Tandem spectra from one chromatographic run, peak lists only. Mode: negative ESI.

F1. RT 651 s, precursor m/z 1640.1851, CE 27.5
mass,I(rel)
281.2487,999
303.2330,952
283.2641,484
770.5681,289
307.2645,276
282.2521,238
304.2376,214
795.5790,214
279.2341,211
794.5720,202
771.5765,191
284.2694,127
255.2344,114
259.2443,89
280.2373,68
955.7151,54
303.2664,53
683.0800,53
168.0441,51
508.3419,51
545.9309,47
382.8168,46
341.0371,40
308.2684,39
338.2234,37
318.3550,33
283.2922,32
232.9884,31
259.5154,30
115.1756,27
129.1726,23
115.2439,22

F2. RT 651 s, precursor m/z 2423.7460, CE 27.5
mass,I(rel)
303.2329,999
281.2481,586
283.2635,468
794.5697,423
744.5547,273
255.2345,180
508.3408,129
795.5690,111
745.5617,82
1653.1820,76
1826.1393,76
2205.6086,73
801.6296,72
1296.1710,72
1540.7296,71
676.1463,64
259.2434,59
304.2362,59
236.7433,50
302.7591,49
297.7739,47

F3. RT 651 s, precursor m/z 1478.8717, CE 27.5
mass,I(rel)
306.0836,999
1478.8718,900
1171.7795,193
262.0934,116
158.0470,116
968.7028,104
218.0670,101
119.0363,95
194.9111,79
764.0419,78
293.8658,77
254.1525,74
110.0737,72
141.9357,71
117.8811,70
118.1400,67

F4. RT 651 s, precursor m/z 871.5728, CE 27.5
mass,I(rel)
61.9882,999
303.2335,462
91.9779,443
871.5654,274
405.2787,260
241.0126,216
91.9716,201
304.2366,162
777.3570,97
339.2242,87
143.1056,82
241.1003,74

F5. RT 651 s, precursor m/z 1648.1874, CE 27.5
mass,I(rel)
303.2331,999
329.2484,633
1534.0640,456
1011.3198,373
480.9215,331
283.2636,321
533.2008,321
212.0764,254
243.8444,250
148.4946,219
164.3115,214
154.8456,208
140.5153,200

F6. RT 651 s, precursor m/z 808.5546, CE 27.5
mass,I(rel)
331.2643,999
91.9776,677
91.9712,185
508.9366,113
536.7958,82
494.2906,73
508.8495,69
121.0350,63
92.9675,63
79.9204,61
132.8509,60
141.0790,57

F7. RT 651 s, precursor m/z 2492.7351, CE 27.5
mass,I(rel)
610.5836,999
581.1407,839
417.8620,831
258.9439,768
266.4473,662

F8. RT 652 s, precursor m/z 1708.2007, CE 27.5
mass,I(rel)
536.6749,999
1124.9077,937
307.7047,760
425.0169,760
291.0710,653
185.9684,643
172.8424,641
140.8039,570
162.7232,547

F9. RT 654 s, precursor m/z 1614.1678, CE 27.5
mass,I(rel)
303.2328,999
281.2488,910
283.2650,455
255.2330,317
744.5549,250
304.2366,221
745.5561,207
794.5693,205
282.2519,176
284.2684,126
508.3412,107
795.5693,101
168.0438,77
259.2426,61
248.3976,58
330.8825,58
346.6513,57
322.2549,56
430.9368,52
219.8003,48
151.9216,48
180.2613,40
147.2974,34

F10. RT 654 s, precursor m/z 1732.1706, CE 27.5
mass,I(rel)
303.2336,999
283.2647,475
794.5670,260
304.2380,225
795.5771,197
1560.7806,161
652.9382,140
508.3411,127
794.1056,120
342.2428,110
204.0076,88
130.3663,72
130.9208,66

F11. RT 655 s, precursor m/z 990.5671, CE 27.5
mass,I(rel)
112.9871,999
91.9744,618
463.2375,180
852.8737,171
285.2177,143
206.0098,138
311.8679,135
231.0039,128
70.9175,125

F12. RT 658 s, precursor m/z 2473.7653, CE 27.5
mass,I(rel)
303.2329,999
794.5714,494
283.2644,473
508.3403,132
795.5762,89
304.2367,89
259.2436,69
284.2679,22
490.3278,20
283.2321,16
205.1963,14
1778.3306,14
303.1825,14
1071.1108,14
303.2833,13
510.2970,13
993.5916,13
509.3400,13
224.0701,12
283.2886,12
277.3911,11

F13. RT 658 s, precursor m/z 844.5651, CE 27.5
mass,I(rel)
303.2329,999
283.2646,411
91.9774,283
508.3408,81
259.2416,64
794.5847,59
482.0618,50
684.6277,45
307.2632,45
316.0995,44
372.1435,44
145.9736,37
165.0416,37
145.9854,35

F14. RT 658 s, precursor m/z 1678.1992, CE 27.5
mass,I(rel)
303.2329,999
794.5772,312
283.2641,295
820.7125,198
681.5618,185
449.1852,152
339.4720,142
162.1716,120
213.7546,116
156.1951,111
144.4831,102

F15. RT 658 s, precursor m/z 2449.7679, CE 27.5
mass,I(rel)
303.2324,999
794.5709,530
283.2642,380
770.5733,331
1458.1210,288
281.2475,271
1818.5994,240
341.2206,219
689.6890,195
375.7425,190
180.2168,149

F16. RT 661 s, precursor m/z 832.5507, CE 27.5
mass,I(rel)
327.2338,999
283.2417,818
282.2512,534
281.2487,494
307.2625,484
91.9768,434
308.2683,430
522.3178,297
280.2353,246
279.2334,226
91.9711,203
309.2692,178
229.1959,172
255.2338,169
256.2343,130
160.8474,118
284.2680,116
467.5460,109
410.9960,99
115.9982,98
59.0137,93
70.0047,86

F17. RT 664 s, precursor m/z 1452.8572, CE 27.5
mass,I(rel)
306.0839,999
1452.8571,866
158.0475,271
1145.7565,228
1330.9094,207
627.7889,197
442.9872,186
101.0251,174
453.7183,170
176.9978,144
111.9532,128
209.8454,128

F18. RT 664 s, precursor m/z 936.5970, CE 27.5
mass,I(rel)
91.9757,999
127.0027,820
124.1468,227
494.3217,215

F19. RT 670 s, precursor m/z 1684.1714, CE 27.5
mass,I(rel)
279.2329,999
770.5698,400
283.2644,324
1358.5258,155
701.7121,131
315.3091,107
338.9214,103
160.1565,101

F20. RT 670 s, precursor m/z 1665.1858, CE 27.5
mass,I(rel)
303.2354,999
354.8921,941
588.3130,804
283.2657,746
338.0086,707
339.7314,665
209.7395,594
226.6067,571
146.4965,440
159.4698,410

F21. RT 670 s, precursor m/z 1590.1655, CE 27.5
mass,I(rel)
279.2339,999
281.2474,856
255.2340,489
283.2640,413
788.1308,364
744.5396,347
849.3177,326
256.2371,285
269.5237,281
282.2531,263
321.8703,256
136.2810,237
257.5248,236
223.7098,225
113.8586,163

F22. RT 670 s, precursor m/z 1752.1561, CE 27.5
mass,I(rel)
1092.7098,999
1231.0289,938
1616.9830,854
835.8154,829
245.6141,818
910.8874,758
410.2255,741
769.5989,705
198.6584,583
251.0673,540
162.2754,472
150.8697,441

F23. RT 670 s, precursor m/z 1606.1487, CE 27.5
mass,I(rel)
279.2318,999
770.5721,450
283.2653,237
692.7506,194
1530.0707,188
316.0075,165
576.0602,163
479.7345,147
258.8387,127
235.0401,122
189.3493,116
216.7579,113
215.6308,106
146.8723,104
143.5294,98
145.1886,94
131.8305,93

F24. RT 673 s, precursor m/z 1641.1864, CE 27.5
mass,I(rel)
279.2332,999
303.2330,917
283.2646,688
770.5743,256
794.5698,235
280.2367,210
771.5765,207
284.2682,198
304.2369,175
795.5801,150
509.3476,94
168.0438,89
508.3397,80
259.2440,70
793.6290,57
279.2023,51
1251.2655,51
402.2105,45
700.3575,41
379.1946,40
224.0691,40
348.7101,34
268.2813,33
247.8506,28
159.8490,27
134.3569,23

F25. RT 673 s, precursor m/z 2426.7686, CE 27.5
mass,I(rel)
279.2330,999
283.2646,520
770.5695,471
303.2333,383
794.5778,210
793.6176,127
280.2366,113
508.3419,102
2300.9094,85
596.9892,71
1176.2722,69
448.5548,56
168.0442,49

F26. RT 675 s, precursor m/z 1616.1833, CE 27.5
mass,I(rel)
279.2330,999
283.2643,363
770.5714,363
508.3407,67
168.0441,16
490.3316,15
224.0699,14

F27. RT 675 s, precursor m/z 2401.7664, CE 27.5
mass,I(rel)
279.2331,999
770.5712,514
283.2643,341
771.5759,97
508.3412,74
280.2365,74
284.2678,30
224.0702,17
490.3312,15
168.0438,14
283.2318,10

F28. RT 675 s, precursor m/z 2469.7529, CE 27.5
mass,I(rel)
279.2333,999
770.5699,544
508.3433,162
1165.7607,154
283.2653,137
1019.3530,114
596.4539,113
420.5160,104
477.1143,100
247.3398,96
311.7736,96
332.7906,95
264.1080,88
214.0200,87
300.4526,77
170.7308,64

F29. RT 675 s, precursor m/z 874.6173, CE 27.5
mass,I(rel)
89.0251,999
279.2326,221
91.9753,113
283.2646,105
299.7936,32
175.2115,22

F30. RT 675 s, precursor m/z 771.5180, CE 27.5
mass,I(rel)
279.2331,999
280.2365,679
283.2643,363
284.2678,246
168.0438,50
224.0699,33
91.9759,27
509.3452,22
508.3430,20
78.9595,11
280.2684,11

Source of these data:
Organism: Mus musculus
Acquired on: Thermo Q Exactive Orbitrap
This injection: medium: high-fat diet; treatment: vehicle; material: blood plasma; sample source: Plasma; chromatography: Reversed phase; Thermo Acclaim C30 (150 x 2.1mm,3um); diet: HFD
Dataset: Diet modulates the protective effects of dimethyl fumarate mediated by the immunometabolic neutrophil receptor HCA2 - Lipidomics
